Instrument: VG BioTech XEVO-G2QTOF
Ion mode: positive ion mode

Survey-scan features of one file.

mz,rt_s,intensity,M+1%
806.322,289,4.3e2,-
271.210,289,2.3e2,-
433.239,289,1.7e2,-
253.194,289,1.6e2,-
423.250,289,1.5e2,-
283.167,291,3.7e2,-
475.302,291,2.4e2,-
123.119,291,2.2e2,-
123.078,291,2.1e2,-
231.048,291,2.0e2,-
457.304,292,3.8e2,-
223.130,292,1.4e2,-
119.085,293,6.7e2,-
603.356,293,6.4e2,37
565.205,293,4.6e2,-
109.101,293,3.4e2,-
641.246,293,1.7e2,-
235.170,294,6.3e2,-
219.177,294,5.1e2,-
792.340,294,4.0e2,-
451.249,294,3.6e2,-
469.239,294,2.8e2,-
550.228,294,1.6e2,-
547.194,296,7.3e2,-
585.243,296,6.3e2,-
469.263,296,6.1e2,-
449.227,296,5.3e2,-
163.038,296,5.1e2,-
299.235,296,3.8e2,-
233.154,296,3.5e2,-
145.049,296,3.2e2,-
531.212,296,2.3e2,-
365.141,298,5.4e2,-
309.219,298,4.9e2,-
515.303,298,4.8e2,-
485.238,298,2.8e2,-
453.269,298,2.5e2,-
736.326,298,2.1e2,-
431.208,298,1.9e2,-
169.122,298,1.5e2,-
576.303,299,7.0e2,-
794.349,299,5.0e2,-
665.404,299,4.8e2,-
406.277,299,3.5e2,-
645.383,299,2.8e2,-
121.065,299,1.4e2,-
421.188,300,7.3e2,-
187.060,300,7.3e2,-
125.096,300,6.6e2,-
123.080,300,5.3e2,-
442.312,300,4.4e2,-
170.089,300,3.7e2,-
125.059,300,2.4e2,-
130.966,300,2.4e2,-
663.372,300,1.5e2,-
455.271,302,6.5e2,37
313.253,302,6.2e2,-
735.323,302,4.8e2,-
458.292,302,4.3e2,-
158.002,302,3.8e2,-
381.140,302,3.6e2,-
147.117,302,2.3e2,-
251.177,302,2.1e2,-
123.114,302,1.8e2,-
105.018,302,1.5e2,-
379.335,304,5.5e2,-
111.020,304,5.1e2,-
395.331,304,5.0e2,-
568.229,304,3.9e2,-
583.220,304,3.8e2,-
549.223,304,3.6e2,-
557.377,304,3.5e2,-
551.216,304,2.9e2,-
130.009,304,2.2e2,-
584.214,304,1.9e2,-
723.346,304,1.3e2,-
221.190,305,7.0e2,-
177.055,305,6.3e2,-
551.236,305,5.0e2,-
130.006,305,2.8e2,-
501.248,305,2.8e2,-
455.259,305,2.7e2,-
135.080,305,2.1e2,-
721.336,305,1.9e2,-
112.018,305,1.7e2,-
662.395,305,1.5e2,-
665.306,305,1.4e2,-
601.227,306,3.2e2,-
231.051,306,2.9e2,-
453.249,306,2.9e2,-
483.236,306,2.4e2,-
147.931,306,1.9e2,-
647.304,306,1.8e2,-
163.150,306,1.5e2,-
746.267,306,1.5e2,-
739.354,306,6.1e2,61
574.286,306,4.9e2,-
249.151,306,4.8e2,-
534.216,306,4.5e2,-
452.251,306,1.6e2,-
325.112,307,2.0e2,-
443.187,307,1.8e2,-
721.317,307,1.7e2,-
575.296,307,1.6e2,-
747.275,307,1.4e2,-
195.138,307,6.6e2,-
313.247,307,2.3e2,-
121.101,307,1.7e2,-
575.271,307,1.4e2,-
199.147,307,1.3e2,-
583.231,307,2.6e2,-
607.269,307,1.5e2,-
469.247,308,3.7e2,-
461.313,308,1.3e2,-
331.251,308,2.3e2,-
469.237,308,2.2e2,-
217.161,308,2.0e2,-
128.952,308,1.5e2,-
465.224,308,1.3e2,-
187.097,309,6.7e2,-
458.287,309,3.9e2,-
365.141,309,3.9e2,-
518.323,309,3.0e2,-
821.337,309,2.9e2,-
422.284,309,2.6e2,-
241.219,309,2.5e2,-
151.075,309,2.2e2,-
497.314,309,1.4e2,-
765.368,310,5.6e2,-
783.377,310,5.0e2,-
443.313,310,4.5e2,27
501.313,310,3.9e2,-
800.396,310,3.4e2,-
112.017,310,3.1e2,-
102.012,310,1.6e2,-
177.054,311,5.1e2,-
549.208,311,3.8e2,-
149.130,311,2.9e2,-
568.221,311,1.6e2,-
576.288,313,2.7e2,-
593.276,314,7.7e2,-
485.188,314,3.6e2,-
267.175,314,2.2e2,-
754.339,314,2.2e2,-
593.300,316,3.8e2,-
451.260,316,2.9e2,-
1211.490,316,1.6e2,-
567.243,317,6.6e2,-
433.235,317,6.1e2,-
452.241,317,3.7e2,-
568.229,317,2.3e2,-
531.196,317,1.8e2,-
569.232,317,1.6e2,-
1089.501,320,5.1e2,-
167.070,320,5.0e2,-
1072.337,320,3.9e2,-
263.143,320,2.5e2,-
141.090,320,1.8e2,-
606.273,320,1.6e2,-
551.222,321,3.5e2,-
552.229,321,2.0e2,-
989.522,321,1.8e2,-
202.166,322,1.7e2,-
1169.465,322,1.3e2,-
235.168,324,6.7e2,-
1153.485,324,5.7e2,-
1147.430,324,5.4e2,-
1068.445,324,3.8e2,-
125.060,324,3.7e2,-
1124.488,324,3.3e2,-
1462.611,324,3.3e2,-
1494.562,324,3.2e2,-
171.100,324,2.9e2,-
407.256,326,6.8e2,-
566.229,326,5.3e2,-
1152.497,326,3.2e2,-
988.511,326,2.7e2,-
1193.445,329,7.0e2,77
1041.542,329,6.8e2,72
459.312,329,6.7e2,-
151.075,329,6.6e2,-
1183.947,329,5.4e2,-
1461.585,329,3.7e2,145
1463.076,329,3.5e2,-
935.406,329,3.5e2,-
1492.563,329,3.2e2,-
1143.466,329,3.0e2,-
379.124,329,2.9e2,-
95.086,329,2.7e2,-
1162.975,329,2.5e2,-
1463.584,329,2.5e2,-
892.829,329,2.4e2,-
1444.604,329,2.1e2,-
143.070,329,2.0e2,-
970.507,329,1.8e2,-
534.224,329,1.8e2,-
1174.941,329,1.8e2,-
1152.978,330,6.7e2,-
1453.577,330,4.2e2,-
1161.482,330,4.0e2,108
